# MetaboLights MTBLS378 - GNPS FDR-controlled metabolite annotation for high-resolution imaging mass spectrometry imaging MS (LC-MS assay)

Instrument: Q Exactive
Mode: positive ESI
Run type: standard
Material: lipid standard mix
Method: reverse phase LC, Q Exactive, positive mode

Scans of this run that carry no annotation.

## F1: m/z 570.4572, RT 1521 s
'570.456','10000'
'89.060','5767'
'133.086','2537'
'371.227','748'
'553.431','535'
'498.809','417'
'359.885','394'
'184.074','355'

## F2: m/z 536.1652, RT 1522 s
'536.166','10000'
'299.062','8740'
'167.056','3623'
'519.137','2878'
'91.058','2188'
'344.976','2142'
'149.045','1124'
'281.052','1013'
'503.104','898'
'458.399','649'

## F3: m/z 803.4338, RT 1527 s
'463.220','10000'
'767.458','9653'
'71.088','3535'
'485.200','2402'
'803.427','1105'
'503.214','570'
'71.085','554'
'198.975','503'
'184.073','482'
'327.224','468'

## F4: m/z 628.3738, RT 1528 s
'628.372','10000'
'516.247','2888'
'404.126','2761'
'89.060','1135'
'371.100','1119'
'133.086','923'
'285.009','786'
'164.828','603'
'50.985','567'
'292.962','551'

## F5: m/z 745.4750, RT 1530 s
'463.220','10000'
'745.475','8491'
'124.938','3220'
'142.948','2155'

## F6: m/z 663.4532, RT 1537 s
'663.454','10000'
'495.266','8296'
'439.203','6475'
'383.141','2264'
'607.392','1296'
'57.071','798'
'551.332','525'
'327.080','490'

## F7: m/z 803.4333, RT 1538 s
'463.219','10000'
'767.458','9927'
'71.088','3174'
'485.202','2278'
'803.433','1426'
'723.951','710'
'164.930','663'
'503.214','469'
'71.092','451'
'184.073','425'

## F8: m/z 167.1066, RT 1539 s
'82.990','10000'
'149.024','2517'
'167.107','796'
'107.086','602'
'161.171','424'
'103.004','404'

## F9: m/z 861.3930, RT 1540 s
'463.219','10000'
'861.394','5479'
'825.412','4475'
'767.454','2783'
'485.203','2045'
'184.073','1913'
'745.471','989'
'503.210','807'
'723.914','682'
'800.564','583'

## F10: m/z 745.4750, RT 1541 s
'463.219','10000'
'745.475','9141'
'124.938','3127'
'142.948','2140'
'72.020','452'

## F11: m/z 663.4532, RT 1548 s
'663.454','10000'
'495.266','7969'
'439.203','7231'
'383.141','2336'
'607.390','1479'
'57.071','914'
'551.329','481'
'327.079','410'

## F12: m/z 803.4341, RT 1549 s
'463.219','10000'
'767.457','8135'
'485.201','1947'
'503.208','617'
'723.969','605'
'723.850','420'
'164.931','385'
'124.938','374'
'601.622','365'
'646.248','361'

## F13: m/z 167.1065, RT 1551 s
'82.990','10000'
'72.258','2629'
'149.024','1932'
'122.416','494'
'110.506','453'
'57.971','443'
'127.653','423'
'70.536','397'

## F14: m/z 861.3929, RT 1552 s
'463.219','10000'
'825.416','4189'
'861.398','4109'
'767.453','3589'
'184.074','2375'
'724.042','1074'
'485.204','881'
'124.938','812'
'745.475','798'
'835.183','756'

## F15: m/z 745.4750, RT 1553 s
'463.219','10000'
'745.475','7979'
'124.938','3198'
'142.948','1993'

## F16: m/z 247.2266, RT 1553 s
'70.995','10000'
'57.071','2229'
'212.887','770'
'168.095','671'
'83.865','624'
'124.864','598'
'61.077','594'
'73.020','502'

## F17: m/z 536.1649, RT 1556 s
'536.166','10000'
'299.062','6982'
'519.141','2167'
'281.053','2052'
'167.056','1898'
'503.105','1099'
'91.058','1061'
'344.976','1017'
'149.045','1011'
'239.097','605'

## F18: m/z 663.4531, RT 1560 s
'663.454','10000'
'495.266','6738'
'439.203','5552'
'383.140','2383'
'607.390','1134'
'57.071','630'
'551.328','525'
'327.079','387'

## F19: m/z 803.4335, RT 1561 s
'463.219','10000'
'767.458','9492'
'70.996','2756'
'485.200','1991'
'71.000','1600'
'503.210','1335'
'198.975','774'
'164.931','728'
'724.009','705'
'803.424','634'

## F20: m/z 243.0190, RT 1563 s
'70.995','10000'
'177.957','2627'
'70.992','1526'
'200.973','962'
'161.810','820'
'155.975','793'
'145.917','614'
'107.083','559'

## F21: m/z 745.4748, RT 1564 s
'463.220','10000'
'745.476','8970'
'124.938','3176'
'142.948','1985'
'72.022','412'

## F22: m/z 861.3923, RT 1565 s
'463.220','10000'
'71.010','7852'
'861.386','4456'
'767.453','3591'
'825.410','3130'
'184.074','2179'
'71.007','1323'
'485.204','1104'
'724.111','1095'
'745.475','1019'

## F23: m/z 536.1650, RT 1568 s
'536.166','10000'
'299.062','7324'
'519.138','4087'
'167.056','2761'
'344.978','2186'
'91.058','1796'
'149.045','1008'
'503.108','992'
'281.053','821'
'505.434','560'

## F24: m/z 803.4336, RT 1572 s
'463.220','10000'
'767.458','8662'
'485.201','3230'
'164.931','1405'
'724.105','1150'
'503.205','980'
'803.431','782'
'723.976','533'
'416.198','381'
'124.938','377'

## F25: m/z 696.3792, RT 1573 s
'60.082','10000'
'696.380','7803'
'184.074','820'
'366.014','522'
'473.471','519'
'251.095','486'
'169.943','472'

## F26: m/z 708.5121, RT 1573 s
'495.267','10000'
'71.088','8276'
'708.511','6831'
'439.203','4023'
'184.074','3486'
'663.449','2515'
'71.085','1229'
'551.328','1091'
'354.222','934'
'600.793','900'

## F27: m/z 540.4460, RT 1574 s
'540.449','10000'
'89.060','6807'
'327.200','1653'
'72.980','1364'
'133.086','1017'
'155.015','766'
'72.983','726'
'230.294','724'
'52.920','561'
'62.960','522'

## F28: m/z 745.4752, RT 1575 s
'463.219','10000'
'745.475','8906'
'124.938','2961'
'142.948','1951'
'72.022','361'

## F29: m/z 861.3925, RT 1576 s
'463.220','10000'
'861.394','4224'
'767.453','3906'
'825.411','3372'
'184.074','3171'
'724.060','958'
'745.474','936'
'485.201','824'
'591.489','790'
'386.039','692'

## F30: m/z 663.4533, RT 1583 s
'663.454','10000'
'495.266','7642'
'439.203','6509'
'383.141','2817'
'607.391','1581'
'57.071','853'
'327.078','549'
'551.329','386'

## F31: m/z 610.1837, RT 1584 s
'610.183','10000'
'91.058','3071'
'285.010','2832'
'355.070','2507'
'239.095','2057'
'299.062','1843'
'73.048','1667'
'418.993','673'
'572.306','624'
'167.056','619'

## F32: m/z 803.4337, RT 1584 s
'463.220','10000'
'767.457','9521'
'485.202','1980'
'164.931','1187'
'429.177','619'
'503.212','594'
'724.097','556'
'803.429','476'
'745.477','424'
'767.316','423'

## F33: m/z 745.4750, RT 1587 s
'463.219','10000'
'745.475','8994'
'124.938','2849'
'142.948','1854'
'72.021','445'
'83.061','321'

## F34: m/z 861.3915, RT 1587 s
'463.220','10000'
'861.388','5244'
'825.417','4414'
'767.455','2749'
'184.073','2478'
'485.202','1332'
'745.479','1316'
'724.114','1067'
'124.938','966'
'503.212','764'

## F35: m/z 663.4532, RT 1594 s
'663.454','10000'
'495.266','7607'
'439.203','6294'
'383.141','2169'
'607.391','1426'
'57.071','699'
'551.331','438'
'327.080','389'

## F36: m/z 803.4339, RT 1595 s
'463.219','10000'
'767.459','8726'
'485.201','2236'
'503.211','1530'
'164.930','579'
'723.940','493'
'198.977','439'
'649.620','432'
'228.886','406'
'149.827','370'

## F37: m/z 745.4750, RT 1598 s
'745.475','10000'
'463.219','9937'
'124.938','3313'
'142.948','1868'

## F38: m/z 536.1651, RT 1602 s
'536.164','10000'
'299.061','7920'
'167.055','3535'
'519.138','2262'
'344.976','2107'
'91.058','2094'
'503.107','1940'
'281.052','1566'
'149.045','1104'
'239.094','624'

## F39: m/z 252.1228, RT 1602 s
'71.008','10000'
'252.124','2908'
'71.005','1421'
'101.060','1029'
'224.092','763'
'139.853','731'
'69.919','570'

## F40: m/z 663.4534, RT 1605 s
'663.454','10000'
'495.266','7656'
'439.203','6182'
'383.141','2332'
'607.391','1198'
'57.071','748'
'551.328','570'
'327.077','467'

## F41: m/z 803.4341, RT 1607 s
'463.220','10000'
'767.456','7358'
'485.204','1967'
'803.428','1214'
'164.931','910'
'220.957','501'
'724.146','477'
'429.173','424'
'198.974','421'
'578.893','371'

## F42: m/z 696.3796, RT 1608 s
'60.082','10000'
'696.380','6519'
'351.931','857'
'324.026','767'
'184.073','737'
'511.048','732'
'238.844','722'
'638.880','721'
'126.908','651'
'173.885','598'

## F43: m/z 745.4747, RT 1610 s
'463.220','10000'
'745.476','8657'
'124.938','3408'
'142.948','1932'

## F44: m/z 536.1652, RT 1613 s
'536.166','10000'
'299.062','6753'
'167.056','2427'
'519.138','2130'
'91.058','1932'
'344.977','1907'
'503.106','1541'
'281.052','885'
'149.045','726'
'359.028','545'

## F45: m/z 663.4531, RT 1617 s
'663.454','10000'
'495.266','8286'
'439.203','6489'
'383.140','2275'
'607.391','1654'
'57.071','782'
'551.331','554'
'327.079','545'

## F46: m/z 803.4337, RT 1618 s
'463.219','10000'
'767.458','8979'
'71.047','3462'
'485.203','2844'
'71.042','1230'
'503.210','1225'
'803.429','687'
'327.227','505'
'164.930','464'
'124.938','403'

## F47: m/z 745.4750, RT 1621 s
'745.475','10000'
'463.219','9829'
'124.938','3447'
'142.948','2000'
'72.025','363'
'83.061','334'

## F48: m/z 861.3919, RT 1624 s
'463.220','10000'
'825.420','4753'
'861.383','3350'
'767.453','2761'
'745.467','2266'
'485.200','1138'
'184.073','1004'
'724.060','809'
'781.163','802'
'503.214','781'

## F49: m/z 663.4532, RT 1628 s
'663.453','10000'
'495.266','8027'
'439.203','6475'
'383.140','2321'
'607.392','1285'
'57.071','771'
'551.328','515'
'327.080','402'

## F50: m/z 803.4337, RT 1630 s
'463.220','10000'
'767.457','8765'
'485.201','1647'
'503.211','1187'
'803.432','1174'
'164.930','607'
'723.955','564'
'429.169','546'
'603.530','432'
'560.002','370'

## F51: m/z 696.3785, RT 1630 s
'60.082','10000'
'696.377','6333'
'184.074','707'
'487.478','668'
'368.369','597'
'508.099','585'
'69.044','514'
'108.951','471'
'59.061','470'

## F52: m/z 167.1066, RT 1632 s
'82.990','10000'
'70.996','6440'
'70.992','1639'
'149.024','1232'
'167.106','883'

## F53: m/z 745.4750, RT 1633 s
'463.220','10000'
'745.475','9131'
'124.938','3325'
'142.948','2063'
'71.065','754'
'71.061','325'

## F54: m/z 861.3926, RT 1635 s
'463.221','10000'
'861.400','5034'
'825.408','3215'
'767.452','2686'
'745.476','1252'
'485.199','1176'
'184.074','1020'
'142.948','811'
'247.005','804'
'503.215','773'

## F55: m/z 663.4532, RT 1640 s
'663.454','10000'
'495.266','8564'
'439.203','7271'
'383.140','2937'
'607.392','1454'
'57.071','862'
'327.079','563'
'551.322','525'

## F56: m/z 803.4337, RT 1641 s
'463.219','10000'
'767.459','7949'
'485.204','2098'
'503.216','1323'
'429.178','1260'
'803.428','1240'
'164.931','683'
'184.073','443'
'304.741','395'
'242.175','339'

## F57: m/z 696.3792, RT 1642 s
'60.082','10000'
'696.378','8047'
'184.073','1089'
'342.027','764'
'401.320','699'
'242.177','660'
'320.130','656'
'124.879','590'
'54.982','548'
'61.062','492'

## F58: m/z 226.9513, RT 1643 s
'90.977','10000'
'71.046','7998'
'71.043','1072'
'199.833','731'
'76.045','530'

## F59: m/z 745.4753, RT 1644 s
'463.220','10000'
'745.475','8955'
'124.938','2864'
'142.948','1858'
'72.024','407'

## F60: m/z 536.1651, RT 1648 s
'536.165','10000'
'299.062','8662'
'167.056','3486'
'519.138','3020'
'503.109','2335'
'91.058','2224'
'344.976','2179'
'149.045','1116'
'281.052','897'
'73.048','552'

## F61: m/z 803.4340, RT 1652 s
'463.219','10000'
'767.457','9551'
'485.201','2329'
'164.930','1711'
'723.983','858'
'803.434','773'
'503.214','746'
'184.074','693'
'392.840','604'
'251.100','496'

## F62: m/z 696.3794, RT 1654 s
'60.082','10000'
'696.377','6372'
'184.074','1168'
'59.061','807'
'506.471','726'
'111.070','602'
'79.958','506'

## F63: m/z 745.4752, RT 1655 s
'463.219','10000'
'745.475','8994'
'124.938','3159'
'142.948','2085'

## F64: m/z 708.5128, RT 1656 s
'708.515','10000'
'495.267','7666'
'184.073','3716'
'439.202','2435'
'663.450','2424'
'71.881','2368'
'164.930','1010'
'551.332','932'
'654.247','651'
'306.183','546'

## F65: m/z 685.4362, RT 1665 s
'685.436','10000'
'184.073','2639'
'91.058','1418'
'225.042','744'
'360.029','591'
'73.048','565'
'615.801','422'
'364.687','363'
'291.820','362'
'406.868','353'

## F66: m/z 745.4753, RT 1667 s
'463.219','10000'
'745.475','8462'
'124.938','3372'
'142.948','1852'

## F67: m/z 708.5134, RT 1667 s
'495.266','10000'
'708.511','6919'
'184.073','5508'
'439.200','4597'
'71.882','4163'
'663.448','3167'
'572.308','1018'
'551.326','817'
'164.930','774'
'551.476','740'

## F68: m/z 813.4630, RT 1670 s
'184.073','10000'
'767.458','6270'
'463.217','4375'
'86.097','1000'
'724.111','881'
'723.999','724'
'601.039','616'
'64.049','603'
'560.928','594'
'71.953','564'

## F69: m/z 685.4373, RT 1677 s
'685.434','10000'
'70.976','4851'
'70.972','2844'
'184.074','2705'
'91.058','916'
'360.031','810'
'359.029','748'
'73.047','667'
'57.000','514'
'288.359','478'

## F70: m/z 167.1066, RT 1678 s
'82.990','10000'
'71.089','6382'
'149.024','2325'
'71.085','1367'
'137.943','545'
'52.039','512'

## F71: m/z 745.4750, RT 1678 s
'463.219','10000'
'745.475','9058'
'124.938','2920'
'142.948','1719'

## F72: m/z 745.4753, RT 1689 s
'463.219','10000'
'745.475','9878'
'124.938','3159'
'142.948','2161'
'184.074','585'

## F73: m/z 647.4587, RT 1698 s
'647.461','10000'
'347.176','2729'
'147.117','1135'
'184.074','828'
'450.983','682'
'171.873','643'
'430.810','607'
'164.886','598'
'408.058','596'
'160.870','549'

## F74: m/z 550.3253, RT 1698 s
'550.324','10000'
'142.948','4089'
'124.938','4001'
'71.036','1481'
'448.373','1304'
'71.031','563'
'239.095','267'
'184.074','266'
'468.531','193'
'437.257','192'

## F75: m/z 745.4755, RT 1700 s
'463.220','10000'
'745.475','9775'
'124.938','3191'
'142.948','2188'
'184.073','1312'

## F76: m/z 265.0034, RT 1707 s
'256.003','10000'
'265.003','5288'
'241.988','1410'
'196.966','897'
'73.043','316'
'80.949','307'

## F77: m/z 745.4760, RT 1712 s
'463.220','10000'
'745.476','8599'
'184.073','3428'
'124.938','3108'
'142.948','2289'
'86.097','550'

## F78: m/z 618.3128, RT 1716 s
'184.073','10000'
'572.305','5869'
'264.268','4363'
'164.931','3049'
'86.097','2532'
'600.475','1830'
'125.000','560'
'411.736','433'
'315.667','401'
'331.070','376'

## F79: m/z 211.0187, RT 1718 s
'173.003','10000'
'211.019','6226'
'72.086','1165'
'95.086','451'
'154.992','412'
'72.089','363'
'193.086','313'

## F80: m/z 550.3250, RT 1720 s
'550.325','10000'
'124.938','3989'
'142.948','3674'
'184.074','2499'
'448.377','1616'
'86.097','291'
'239.096','285'
'225.046','209'
'205.996','180'
'129.927','149'

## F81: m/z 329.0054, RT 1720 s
'98.985','10000'
'174.992','3003'
'252.998','1774'
'251.001','1469'
'160.917','1219'
'176.989','1080'
'229.011','356'

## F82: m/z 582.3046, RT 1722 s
'184.073','10000'
'582.304','3784'
'86.097','1316'
'297.131','365'
'443.926','353'
'432.262','337'
'399.313','336'
'532.496','318'
'549.984','312'
'247.148','304'

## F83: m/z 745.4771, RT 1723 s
'463.220','10000'
'745.476','9702'
'184.073','8950'
'124.938','2646'
'86.097','1772'
'142.948','1641'
'125.001','605'
'185.078','509'

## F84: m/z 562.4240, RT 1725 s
'184.073','10000'
'544.410','4893'
'264.268','4819'
'71.877','4133'
'464.446','1188'
'86.097','952'
'215.858','676'

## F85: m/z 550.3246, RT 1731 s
'550.325','10000'
'124.938','3777'
'142.948','2847'
'184.074','2625'
'448.377','1644'
'86.097','342'
'406.657','312'
'222.012','225'
'125.001','205'
'75.949','183'

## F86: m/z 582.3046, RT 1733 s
'184.073','10000'
'582.299','3086'
'86.097','1567'
'125.000','836'

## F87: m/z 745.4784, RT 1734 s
'184.073','10000'
'463.219','4585'
'745.475','3601'
'86.097','2079'
'124.938','1342'
'125.000','992'
'142.948','910'
'185.077','552'
'104.108','499'

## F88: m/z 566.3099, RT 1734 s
'184.073','10000'
'566.307','4817'
'86.097','824'
'125.000','430'

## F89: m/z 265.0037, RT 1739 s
'256.003','10000'
'265.004','6738'
'71.058','5942'
'71.055','903'
'196.967','655'
'241.988','626'
'72.966','419'
'61.930','402'
'60.062','341'

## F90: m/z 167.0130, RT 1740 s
'84.960','10000'
'149.023','3684'
'102.971','2693'
'107.086','931'
'120.981','751'
'125.986','668'
'121.084','651'
'143.997','366'
'81.034','305'
